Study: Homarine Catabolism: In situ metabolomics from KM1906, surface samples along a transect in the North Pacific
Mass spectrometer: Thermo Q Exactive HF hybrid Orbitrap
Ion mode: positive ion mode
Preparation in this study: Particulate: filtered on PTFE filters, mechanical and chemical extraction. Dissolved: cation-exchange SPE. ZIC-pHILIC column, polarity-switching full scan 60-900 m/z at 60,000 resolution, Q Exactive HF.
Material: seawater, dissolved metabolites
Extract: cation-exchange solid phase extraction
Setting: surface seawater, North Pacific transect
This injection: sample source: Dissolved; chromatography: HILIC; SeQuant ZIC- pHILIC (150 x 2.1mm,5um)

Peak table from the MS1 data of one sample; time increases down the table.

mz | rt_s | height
77.039 | 653 | 3.1e4
129.041 | 653 | 2.4e4
222.113 | 653 | 2.0e4
227.267 | 653 | 1.9e4
385.099 | 653 | 1.9e4
100.040 | 653 | 1.6e4
179.074 | 654 | 7.2e4
110.072 | 654 | 6.5e4
216.097 | 654 | 3.9e4
212.040 | 654 | 3.3e4
176.007 | 654 | 2.0e4
176.139 | 654 | 2.0e4
196.976 | 654 | 2.0e4
167.107 | 654 | 1.8e4
288.059 | 654 | 1.5e4
303.051 | 654 | 1.5e4
259.951 | 654 | 1.4e4
60.058 | 655 | 4.4e4
332.186 | 655 | 1.5e4
171.074 | 656 | 3.6e4
201.038 | 656 | 2.8e4
369.958 | 656 | 2.0e4
234.070 | 656 | 1.6e4
201.087 | 656 | 1.4e4
158.071 | 657 | 3.1e4
147.074 | 657 | 2.4e4
133.061 | 657 | 1.5e4
243.002 | 657 | 1.5e4
343.054 | 657 | 4.7e4
134.100 | 657 | 4.0e4
332.985 | 657 | 2.6e4
180.087 | 657 | 1.8e4
420.332 | 657 | 1.8e4
261.144 | 657 | 1.6e4
248.164 | 657 | 1.5e4
193.134 | 657 | 1.4e4
225.087 | 658 | 3.6e4
224.113 | 658 | 2.8e4
132.066 | 658 | 1.8e4
529.928 | 658 | 1.8e4
94.071 | 658 | 1.5e4
171.051 | 659 | 6.5e4
114.067 | 659 | 1.9e4
128.082 | 659 | 1.5e4
367.994 | 659 | 1.5e4
141.983 | 659 | 1.4e4
177.030 | 660 | 3.6e4
213.074 | 660 | 3.3e4
140.107 | 660 | 2.3e4
162.076 | 660 | 2.2e4
254.101 | 660 | 1.9e4
95.079 | 660 | 1.8e4
251.223 | 660 | 1.7e4
204.123 | 660 | 1.6e4
105.034 | 660 | 1.4e4
94.042 | 661 | 3.5e4
197.096 | 661 | 2.7e4
152.092 | 661 | 1.9e4
158.081 | 661 | 1.8e4
396.395 | 661 | 1.6e4
107.061 | 661 | 1.6e4
346.013 | 661 | 1.5e4
378.905 | 661 | 1.5e4
159.077 | 662 | 2.0e4
536.781 | 663 | 1.6e4
216.096 | 664 | 3.7e4
140.037 | 664 | 1.9e4
111.039 | 664 | 1.7e4
240.086 | 665 | 1.9e4
311.124 | 665 | 1.9e4
314.147 | 665 | 1.6e4
552.871 | 666 | 4.0e4
128.144 | 666 | 1.4e4
151.062 | 667 | 6.2e4
261.121 | 667 | 4.5e4
196.061 | 667 | 1.8e4
547.916 | 667 | 1.8e4
258.109 | 667 | 1.5e4
432.917 | 667 | 1.5e4
413.872 | 668 | 1.7e4
556.843 | 669 | 3.0e4
288.290 | 669 | 1.5e4
209.048 | 670 | 5.4e4
352.909 | 670 | 4.1e4
477.869 | 670 | 2.6e4
422.870 | 670 | 1.9e4
392.961 | 670 | 1.7e4
142.996 | 670 | 1.7e4
151.097 | 670 | 1.6e4
354.939 | 670 | 2.5e4
274.932 | 670 | 2.3e4
479.864 | 670 | 2.3e4
366.109 | 670 | 1.8e4
393.958 | 670 | 1.6e4
198.149 | 670 | 1.4e4
382.130 | 671 | 3.2e4
131.163 | 671 | 1.7e4
106.972 | 671 | 1.6e4
319.930 | 671 | 1.6e4
480.862 | 671 | 1.5e4
353.906 | 672 | 3.7e4
106.051 | 672 | 1.5e4
204.098 | 672 | 1.5e4
77.039 | 673 | 2.8e4
473.897 | 673 | 2.2e4
303.119 | 673 | 1.8e4
343.154 | 673 | 1.7e4
313.984 | 673 | 1.7e4
498.796 | 673 | 1.5e4
294.877 | 673 | 1.5e4
227.201 | 673 | 1.5e4
89.035 | 673 | 1.4e4
338.870 | 674 | 4.8e4
475.893 | 674 | 2.7e4
318.939 | 674 | 2.5e4
398.913 | 674 | 1.8e4
456.883 | 674 | 1.7e4
148.034 | 674 | 1.5e4
416.847 | 675 | 5.5e4
294.972 | 675 | 5.4e4
399.891 | 675 | 4.2e4
253.946 | 675 | 2.2e4
431.883 | 675 | 1.8e4
278.995 | 676 | 3.6e4
210.998 | 676 | 3.1e4
167.107 | 676 | 1.7e4
401.887 | 677 | 4.3e4
337.140 | 677 | 2.2e4
238.986 | 677 | 2.1e4
436.342 | 677 | 2.0e4
179.064 | 677 | 1.7e4
115.050 | 677 | 1.5e4
360.852 | 678 | 2.2e4
390.964 | 678 | 1.8e4
220.925 | 678 | 1.7e4
311.124 | 678 | 1.5e4
438.829 | 680 | 3.2e4
152.128 | 680 | 1.8e4
392.961 | 680 | 1.6e4
125.082 | 680 | 1.5e4
378.862 | 681 | 5.2e4
161.009 | 681 | 3.1e4
124.041 | 681 | 2.5e4
299.943 | 681 | 2.0e4
212.033 | 681 | 1.7e4
126.053 | 681 | 1.5e4
147.076 | 682 | 5.5e4
60.058 | 682 | 3.9e4
574.853 | 682 | 2.6e4
318.896 | 682 | 1.9e4
151.097 | 682 | 1.7e4
166.050 | 682 | 1.6e4
301.884 | 682 | 1.5e4
146.092 | 683 | 5.8e4
130.050 | 683 | 3.4e4
322.867 | 683 | 1.7e4
261.143 | 684 | 1.5e4
217.004 | 684 | 1.4e4
246.109 | 685 | 2.7e4
133.061 | 685 | 2.1e4
130.134 | 685 | 1.5e4
173.081 | 685 | 1.4e4
204.087 | 686 | 3.1e4
360.180 | 686 | 1.9e4
206.102 | 687 | 5.0e4
120.066 | 688 | 2.0e4
251.985 | 688 | 1.7e4
496.979 | 689 | 2.8e4
556.989 | 689 | 2.4e4
333.129 | 689 | 1.9e4
656.949 | 689 | 1.7e4
94.046 | 690 | 2.0e4
712.944 | 690 | 1.7e4
158.118 | 690 | 1.7e4
430.036 | 690 | 1.6e4
356.280 | 690 | 1.4e4
155.107 | 690 | 1.4e4
139.027 | 691 | 6.0e4
509.011 | 691 | 4.5e4
727.087 | 691 | 3.3e4
374.040 | 691 | 3.2e4
765.071 | 691 | 2.5e4
570.985 | 691 | 2.2e4
161.129 | 691 | 2.1e4
212.212 | 691 | 1.7e4
652.934 | 691 | 1.6e4
473.056 | 691 | 1.5e4
705.104 | 692 | 4.2e4
634.966 | 692 | 2.7e4
391.012 | 692 | 2.4e4
412.994 | 692 | 2.1e4
189.087 | 692 | 1.8e4
771.050 | 692 | 1.8e4
245.113 | 692 | 1.7e4
191.111 | 692 | 1.7e4
578.971 | 692 | 1.6e4
212.055 | 692 | 1.6e4
809.034 | 692 | 1.4e4
77.039 | 693 | 2.8e4
415.017 | 693 | 2.6e4
67.042 | 693 | 2.4e4
749.068 | 693 | 2.3e4
155.043 | 693 | 2.1e4
73.085 | 693 | 1.5e4
564.144 | 693 | 1.4e4
530.993 | 694 | 4.4e4
103.051 | 694 | 3.6e4
126.075 | 694 | 1.6e4
209.154 | 694 | 1.4e4
416.051 | 695 | 3.1e4
416.374 | 695 | 1.5e4
309.108 | 696 | 3.6e4
117.066 | 696 | 3.4e4
648.962 | 696 | 1.9e4
101.116 | 696 | 1.8e4
193.095 | 697 | 2.2e4
105.043 | 699 | 6.8e4
268.250 | 699 | 3.5e4
124.051 | 699 | 2.0e4
202.144 | 699 | 1.4e4
102.067 | 699 | 1.4e4
107.061 | 699 | 1.5e4
131.163 | 699 | 1.5e4
477.869 | 701 | 2.0e4
360.324 | 701 | 1.4e4
396.395 | 702 | 1.8e4
203.103 | 702 | 1.5e4
456.883 | 703 | 1.9e4
105.034 | 703 | 1.6e4
379.862 | 703 | 1.5e4
478.866 | 705 | 6.3e4
125.038 | 705 | 3.5e4
106.050 | 706 | 5.1e4
150.014 | 706 | 2.3e4
101.060 | 706 | 1.8e4
126.053 | 706 | 1.7e4
160.060 | 706 | 1.7e4
238.986 | 708 | 1.7e4
316.954 | 709 | 2.8e4
360.150 | 709 | 2.5e4
129.957 | 709 | 1.9e4
304.900 | 709 | 1.9e4
340.348 | 709 | 1.9e4
360.852 | 709 | 1.8e4
186.062 | 709 | 1.5e4
378.905 | 709 | 1.5e4
151.097 | 709 | 1.4e4
329.280 | 710 | 1.8e4
476.891 | 710 | 1.6e4
120.003 | 711 | 2.5e4
353.936 | 711 | 2.0e4
219.936 | 711 | 1.9e4
115.050 | 711 | 1.7e4
116.053 | 711 | 1.4e4
107.061 | 712 | 3.2e4
201.033 | 712 | 2.9e4
148.112 | 712 | 2.7e4
73.040 | 712 | 2.2e4
322.867 | 712 | 2.1e4
84.081 | 712 | 1.8e4
192.087 | 712 | 1.8e4
164.981 | 712 | 1.5e4
182.027 | 712 | 1.4e4
97.040 | 713 | 7.3e4
85.051 | 713 | 5.5e4
120.056 | 713 | 5.1e4
69.045 | 713 | 4.7e4
159.022 | 713 | 3.9e4
123.056 | 713 | 3.8e4
84.056 | 713 | 3.2e4
277.098 | 713 | 2.7e4
97.051 | 713 | 2.5e4
120.081 | 713 | 2.3e4
106.066 | 713 | 2.1e4
136.062 | 713 | 2.0e4
127.087 | 713 | 1.8e4
140.107 | 713 | 1.7e4
288.290 | 713 | 1.6e4
123.117 | 713 | 1.5e4
139.050 | 713 | 1.5e4
279.903 | 714 | 3.8e4
316.188 | 714 | 3.4e4
198.950 | 714 | 2.3e4
140.143 | 714 | 2.2e4
375.116 | 714 | 1.9e4
126.078 | 714 | 1.8e4
261.144 | 714 | 1.7e4
129.066 | 714 | 1.6e4
169.122 | 714 | 1.6e4
202.180 | 714 | 1.5e4
96.045 | 714 | 6.6e4
165.068 | 714 | 2.4e4
128.082 | 714 | 1.9e4
294.877 | 714 | 1.6e4
158.097 | 714 | 1.6e4
223.015 | 714 | 1.5e4
315.921 | 715 | 4.3e4
280.900 | 715 | 3.3e4
157.029 | 715 | 3.3e4
369.135 | 715 | 2.4e4
143.011 | 715 | 1.8e4
436.343 | 715 | 1.8e4
241.003 | 715 | 1.5e4
275.928 | 716 | 5.7e4
374.853 | 716 | 2.3e4
124.042 | 716 | 2.2e4
318.939 | 716 | 2.1e4
66.035 | 716 | 2.0e4
108.045 | 716 | 1.7e4
73.085 | 716 | 1.6e4
127.075 | 716 | 1.6e4
171.959 | 716 | 1.5e4
213.077 | 716 | 1.4e4
122.060 | 716 | 1.4e4
209.154 | 716 | 1.4e4
108.081 | 717 | 2.0e4
128.144 | 717 | 1.7e4
272.143 | 717 | 1.6e4
460.855 | 717 | 1.4e4
148.060 | 718 | 7.1e4
392.960 | 719 | 1.6e4
319.930 | 719 | 1.5e4
380.859 | 720 | 2.3e4
381.298 | 720 | 1.8e4
304.248 | 720 | 1.5e4
111.039 | 720 | 1.4e4
334.090 | 721 | 2.4e4
452.881 | 721 | 2.4e4
321.166 | 721 | 1.6e4
84.045 | 722 | 2.1e4
109.076 | 722 | 1.9e4
155.107 | 722 | 1.7e4
314.886 | 723 | 2.0e4
252.046 | 723 | 1.8e4
192.024 | 723 | 1.6e4
477.869 | 723 | 1.5e4
256.165 | 723 | 1.5e4
274.996 | 723 | 1.4e4
77.039 | 724 | 4.0e4
220.925 | 724 | 2.0e4
130.050 | 724 | 1.6e4
203.103 | 724 | 1.5e4
422.869 | 725 | 2.1e4
318.896 | 725 | 1.9e4
259.951 | 725 | 1.7e4
322.910 | 726 | 5.0e4
142.948 | 726 | 1.6e4
321.914 | 726 | 1.6e4
304.248 | 726 | 1.5e4
396.395 | 726 | 1.5e4
285.119 | 727 | 3.0e4
226.071 | 727 | 1.9e4
413.872 | 727 | 1.7e4
215.961 | 727 | 1.6e4
284.295 | 727 | 1.6e4
289.140 | 727 | 2.1e4
128.107 | 727 | 1.7e4
219.097 | 728 | 2.8e4
183.975 | 728 | 1.6e4
354.939 | 728 | 1.6e4
240.918 | 729 | 5.7e4
258.916 | 729 | 1.9e4
97.065 | 729 | 1.7e4
101.060 | 729 | 1.4e4
106.972 | 731 | 2.3e4
176.103 | 731 | 2.3e4
268.893 | 732 | 3.4e4
136.950 | 732 | 3.3e4
384.359 | 732 | 1.5e4
113.060 | 733 | 1.4e4
134.045 | 734 | 3.4e4
274.910 | 734 | 3.0e4
300.977 | 734 | 3.0e4
299.943 | 734 | 2.7e4
298.909 | 734 | 2.3e4
178.009 | 734 | 2.0e4
296.918 | 734 | 1.8e4
202.082 | 734 | 1.6e4
274.894 | 735 | 3.3e4
375.887 | 735 | 2.7e4
202.933 | 735 | 1.6e4
203.956 | 736 | 5.8e4
124.041 | 736 | 2.9e4
204.931 | 736 | 1.5e4
319.930 | 736 | 1.5e4
166.064 | 737 | 2.3e4
66.035 | 737 | 1.7e4
420.332 | 737 | 1.6e4
301.884 | 737 | 1.5e4
456.883 | 738 | 1.5e4
375.938 | 738 | 1.4e4
186.944 | 739 | 2.4e4
206.103 | 739 | 1.9e4
457.880 | 739 | 1.8e4
482.836 | 739 | 1.5e4
333.056 | 740 | 1.9e4
198.149 | 740 | 1.5e4
629.093 | 742 | 2.3e4
212.165 | 742 | 1.6e4
340.348 | 742 | 1.5e4
